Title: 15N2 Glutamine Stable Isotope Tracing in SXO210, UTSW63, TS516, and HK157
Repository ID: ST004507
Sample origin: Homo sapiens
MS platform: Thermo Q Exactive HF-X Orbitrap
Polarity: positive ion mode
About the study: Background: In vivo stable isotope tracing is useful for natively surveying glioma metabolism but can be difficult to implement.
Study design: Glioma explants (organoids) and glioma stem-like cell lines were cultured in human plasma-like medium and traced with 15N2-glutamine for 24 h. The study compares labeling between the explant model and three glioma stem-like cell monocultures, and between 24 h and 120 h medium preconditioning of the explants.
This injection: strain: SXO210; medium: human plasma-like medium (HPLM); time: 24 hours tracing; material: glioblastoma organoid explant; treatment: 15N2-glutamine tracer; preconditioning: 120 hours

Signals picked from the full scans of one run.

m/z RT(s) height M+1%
119.085 66 1.7e7 5
663.451 66 1.7e7 46
209.153 66 4.4e6 -
788.294 66 3.9e6 -
109.101 66 3.3e6 -
107.085 66 2.6e6 -
81.070 66 2.5e6 -
149.059 66 1.9e6 -
121.064 66 1.7e6 -
170.117 66 1.6e6 -
113.059 66 1.6e6 -
424.361 66 1.6e6 -
482.403 66 1.4e6 -
173.132 66 1.3e6 -
415.210 67 6.9e7 20
376.258 67 2.7e7 21
432.236 67 1.8e7 26
399.249 67 1.6e7 17
634.450 67 9.9e6 34
678.476 67 9.4e6 36
590.424 67 9.4e6 32
393.284 67 8.8e6 20
488.356 67 8.6e6 26
444.330 67 8.6e6 20
722.503 67 8.2e6 37
576.408 67 6.1e6 33
536.163 67 5.9e6 36
549.413 67 5.5e6 70
766.531 67 5.5e6 53
400.304 67 5.4e6 19
502.372 67 5.0e6 31
354.335 67 3.9e6 22
810.556 67 3.8e6 37
620.434 67 3.8e6 38
280.262 67 3.6e6 -
352.320 67 3.6e6 22
681.492 67 3.4e6 77
135.080 67 3.4e6 -
118.065 67 2.9e6 -
172.133 67 2.6e6 -
356.278 67 2.4e6 28
570.455 67 2.3e6 -
513.385 67 2.2e6 73
468.388 67 2.2e6 21
725.520 67 2.1e6 78
600.466 67 2.0e6 -
98.984 67 2.0e6 -
584.470 67 2.0e6 -
816.637 67 2.0e6 40
105.070 67 1.9e6 -
267.171 67 1.8e6 -
708.486 67 1.8e6 -
623.951 67 1.8e6 -
437.192 67 1.7e6 -
904.691 67 1.7e6 -
554.460 67 1.7e6 -
461.362 67 1.7e6 45
860.664 67 1.7e6 53
747.532 67 1.7e6 67
123.080 67 1.6e6 -
628.497 67 1.6e6 38
97.064 67 1.5e6 -
480.333 67 1.5e6 -
702.539 67 1.5e6 -
728.585 67 1.5e6 -
614.481 67 1.5e6 -
672.523 67 1.4e6 -
510.435 67 1.3e6 -
123.116 67 1.3e6 -
249.205 68 1.5e7 12
546.398 68 8.0e6 30
532.382 68 7.5e6 31
593.440 68 6.3e6 57
571.427 68 6.0e6 70
637.466 68 5.3e6 75
453.165 68 3.9e6 21
659.479 68 3.8e6 89
505.388 68 3.3e6 63
579.424 68 3.2e6 58
271.187 68 3.1e6 -
557.411 68 2.9e6 56
703.505 68 2.9e6 57
535.398 68 2.7e6 82
491.372 68 2.5e6 77
296.257 68 2.4e6 -
281.137 68 2.2e6 -
512.414 68 2.2e6 23
526.429 68 2.1e6 24
540.445 68 2.0e6 -
645.463 68 1.9e6 -
556.439 68 1.9e6 47
225.219 68 1.8e6 -
854.582 68 1.7e6 41
211.168 68 1.6e6 -
458.320 68 1.6e6 49
438.377 68 1.6e6 -
644.492 68 1.6e6 -
427.304 68 1.5e6 -
469.359 68 1.4e6 45
496.419 68 1.4e6 -
684.560 68 1.3e6 -
266.232 69 5.5e6 11
527.401 69 4.5e6 51
483.375 69 2.4e6 63
383.278 69 1.2e6 -
228.195 70 2.0e7 12
615.453 70 5.0e6 82
601.437 70 3.1e6 61
158.153 70 2.4e6 -
623.451 70 2.1e6 41
836.614 72 3.1e6 67
243.182 72 1.5e6 40
485.357 72 1.3e6 -
810.599 73 3.1e7 46
806.567 73 6.4e6 56
780.551 73 4.8e6 47
746.603 73 4.1e6 46
818.603 73 3.0e6 46
820.619 73 2.1e6 -
832.582 73 2.0e6 69
749.528 73 1.7e6 -
534.346 73 1.7e6 -
816.587 73 1.3e6 68
645.965 73 1.3e6 -
786.599 74 5.7e7 -
782.567 74 4.5e7 45
788.614 74 4.1e7 -
784.583 74 2.5e7 45
808.583 74 1.8e7 48
794.603 74 1.7e7 49
792.588 74 9.0e6 58
756.552 74 5.3e6 -
766.572 74 5.3e6 44
834.597 74 3.6e6 59
760.624 74 2.3e6 40
779.576 74 2.0e6 -
770.567 74 1.9e6 -
792.552 74 1.8e6 -
667.475 74 1.7e6 84
768.586 75 3.4e6 50
747.570 75 1.7e6 51
490.320 75 1.6e6 -
822.635 75 1.3e6 63
611.537 75 1.3e6 -
84.508 76 5.9e6 -
724.525 76 5.8e6 -
813.617 76 4.4e6 42
774.541 76 4.3e6 48
772.617 76 2.5e6 55
578.372 76 1.5e6 29
745.592 76 1.5e6 -
760.584 77 3.1e8 43
758.568 77 6.1e7 41
732.552 77 5.1e7 43
787.602 77 2.6e7 -
752.557 77 2.5e7 43
789.618 77 1.9e7 25
750.541 77 1.4e7 50
780.588 77 3.6e6 49
730.536 77 3.5e6 51
770.604 77 2.9e6 41
774.598 77 2.7e6 -
838.630 77 2.3e6 58
207.158 77 2.1e6 -
718.573 77 1.8e6 54
446.294 77 1.6e6 -
200.164 77 1.5e6 -
796.582 77 1.3e6 55
790.572 77 1.3e6 64
772.523 77 1.2e6 -
734.567 78 4.0e7 40
776.556 78 7.0e6 51
84.620 78 2.1e6 -
754.535 78 1.5e6 50
768.551 79 8.8e6 47
778.572 79 4.2e6 -
746.567 79 3.6e6 -
748.525 79 3.3e6 -
744.588 79 3.1e6 -
725.529 79 2.6e6 42
225.220 79 1.8e6 -
837.529 79 1.7e6 -
704.520 79 1.4e6 -
790.536 79 1.3e6 -
84.508 81 9.4e6 -
706.536 81 9.0e6 45
84.619 81 3.3e6 -
757.555 81 2.3e6 -
585.372 81 1.4e6 47
122.096 82 3.6e6 -
728.556 82 2.3e6 -
172.132 83 3.1e6 -
608.382 84 2.1e6 32
744.552 85 2.8e6 -
718.536 85 1.8e6 -
798.538 85 1.7e6 56
314.340 85 1.5e6 -
477.308 85 1.3e6 -
520.331 86 4.4e6 28
564.357 87 3.2e6 -
652.409 87 1.8e6 -
156.138 89 1.9e6 -
811.666 89 1.3e6 -
754.573 90 1.9e6 -
432.279 91 6.8e6 22
476.305 91 5.6e6 -
388.253 92 9.9e6 14
813.682 92 4.3e6 60
327.200 93 3.1e6 19
371.226 93 2.0e6 19
344.227 94 1.1e7 13
283.174 94 5.9e6 15
300.200 95 8.2e6 12
730.592 98 6.4e6 -
733.610 98 4.6e6 -
163.122 98 1.7e6 -
718.592 99 1.3e6 -
256.174 100 6.9e6 9
627.532 100 3.5e6 44
274.273 100 2.7e6 19
88.075 100 2.4e6 -
354.408 100 2.3e6 -
258.278 100 1.8e6 -
731.605 101 6.1e7 38
704.576 101 2.5e7 -
239.148 101 1.8e7 5
729.588 101 1.5e7 -
184.073 101 7.2e6 -
838.557 101 2.3e6 -
261.130 101 1.7e6 -
629.548 101 1.7e6 -
300.288 101 1.5e6 -
836.541 103 3.7e6 -
703.573 104 6.6e7 -
195.122 104 2.7e7 5
456.403 104 5.0e6 27
705.579 104 4.2e6 -
717.588 104 3.0e6 -
701.556 104 1.4e6 53
217.104 106 2.2e6 15
78.173 106 1.6e6 -
689.557 106 1.4e6 46
212.148 107 2.7e6 -
840.573 107 1.9e6 -
603.532 107 1.5e6 36
138.091 108 2.6e7 5
454.387 108 1.4e7 25
184.073 108 6.1e6 6
298.346 108 4.6e6 16
605.548 108 1.9e6 48
812.540 108 1.8e6 49
837.546 108 1.5e6 -
452.372 109 5.8e6 27
272.257 109 4.3e6 17
790.557 109 4.0e6 46
83.060 109 3.2e6 -
675.541 109 2.1e6 -
195.058 109 1.7e6 -
230.247 110 4.0e6 -
814.557 110 1.8e6 -
428.372 114 7.1e7 21
450.356 114 4.3e6 34
448.340 114 2.8e6 36
114.091 114 2.4e6 -
426.357 115 5.9e7 21
132.101 116 2.2e6 -
86.096 116 1.5e6 -
424.341 117 6.5e6 32
160.042 118 3.0e6 6
335.105 118 2.8e6 14
282.278 119 1.4e6 -
400.341 120 3.0e7 19
151.096 120 8.7e6 4
168.122 120 3.9e6 -
176.070 120 1.7e6 -
124.087 121 3.3e6 -
398.325 124 7.2e6 19
242.283 124 1.7e6 18
544.337 125 2.8e6 -
360.200 125 2.5e6 -
520.338 125 2.0e6 -
522.354 126 2.6e7 21
524.369 128 1.6e7 25
227.174 129 1.6e6 14
508.374 132 2.0e6 -
393.172 133 7.9e6 -
470.382 133 3.1e6 30
221.169 133 1.9e6 33
472.398 133 1.2e6 39
226.180 134 2.1e7 8
372.309 134 5.2e6 23
466.327 134 4.6e6 -
244.190 135 1.4e7 9
198.184 135 1.8e6 -
496.338 136 6.6e7 19
124.087 136 7.9e6 -
370.294 136 4.1e6 -
123.055 137 1.1e8 14
214.252 137 1.4e7 10
442.351 137 1.3e7 27
444.367 137 1.1e7 22
343.294 137 4.7e6 20
494.322 137 4.0e6 -
464.312 137 3.2e6 26
240.231 137 2.6e6 -
480.306 137 1.9e6 -
502.291 137 1.6e6 27
438.296 137 1.5e6 -
394.175 137 1.4e6 -
416.335 139 5.8e6 27
482.322 139 4.5e6 27
467.331 139 1.5e6 -
326.377 140 4.3e6 19
125.071 140 4.0e6 -
414.319 140 3.1e6 29
97.039 140 1.6e6 -
113.071 140 1.5e6 -
388.392 140 1.3e6 22
206.138 140 1.3e6 -
123.055 141 3.2e8 5
360.361 141 4.5e7 20
368.424 141 2.9e7 21
80.049 141 2.2e6 -
91.054 141 2.1e6 -
340.393 143 8.2e6 22
115.050 143 2.1e6 -
332.356 143 1.3e6 -
332.307 143 1.2e6 -
247.166 144 2.8e6 -
225.215 144 1.6e6 -
362.368 144 1.3e6 -
332.330 146 8.3e8 25
240.267 146 3.8e6 14
83.081 146 2.1e6 -
312.361 148 3.3e6 -
332.217 149 2.5e6 27
225.216 149 2.1e6 -
332.445 149 1.8e6 37
332.342 150 6.4e6 24
335.340 150 1.4e6 -
83.082 150 1.2e6 -
171.112 151 2.4e6 -
330.315 151 1.5e6 -
270.314 151 1.2e6 -
144.982 152 2.4e6 -
122.081 152 1.8e6 -
186.221 153 1.3e6 -
91.054 156 7.3e6 -
212.236 156 7.2e6 18
213.098 156 1.5e6 -
304.280 156 1.3e6 -
304.309 157 7.2e6 22
304.318 157 1.6e6 -
304.283 157 1.5e6 -
76.074 157 1.5e6 -
148.097 158 3.5e7 4
400.377 158 2.1e6 33
304.299 159 1.0e9 23
76.074 159 2.6e6 -
346.309 159 1.9e6 -
225.215 159 1.7e6 -
304.307 161 7.2e6 -
285.333 162 1.8e6 -
304.268 162 1.5e6 -
304.291 165 6.3e6 -
304.289 165 6.0e6 -
304.328 165 1.3e6 -
284.330 166 7.3e6 -
304.396 166 2.9e6 -
91.054 167 4.8e6 -
305.313 167 1.5e6 -
130.086 169 2.0e7 -
302.283 169 2.9e6 -
83.060 173 4.1e6 -
304.310 175 4.8e6 -
304.313 175 2.3e6 -
372.346 175 1.5e6 38
430.387 179 5.9e6 30
202.179 184 2.1e6 13
134.081 190 2.4e6 7
88.075 191 4.0e6 -
86.096 192 2.0e6 -
79.990 193 1.5e6 -
166.097 198 1.4e6 -
150.112 200 6.8e6 -
91.054 200 1.4e6 -
166.097 202 1.3e6 -
212.095 203 3.4e7 -
88.076 203 4.1e6 -
144.982 203 2.3e6 -
230.139 205 2.0e6 12
79.990 209 1.5e6 -
74.096 209 1.3e6 -
496.338 210 3.7e6 -
226.179 210 2.1e6 9
243.098 211 2.1e6 7
124.087 212 1.3e7 3
482.322 212 1.4e6 22
125.071 214 5.7e6 -
198.079 215 1.6e6 -
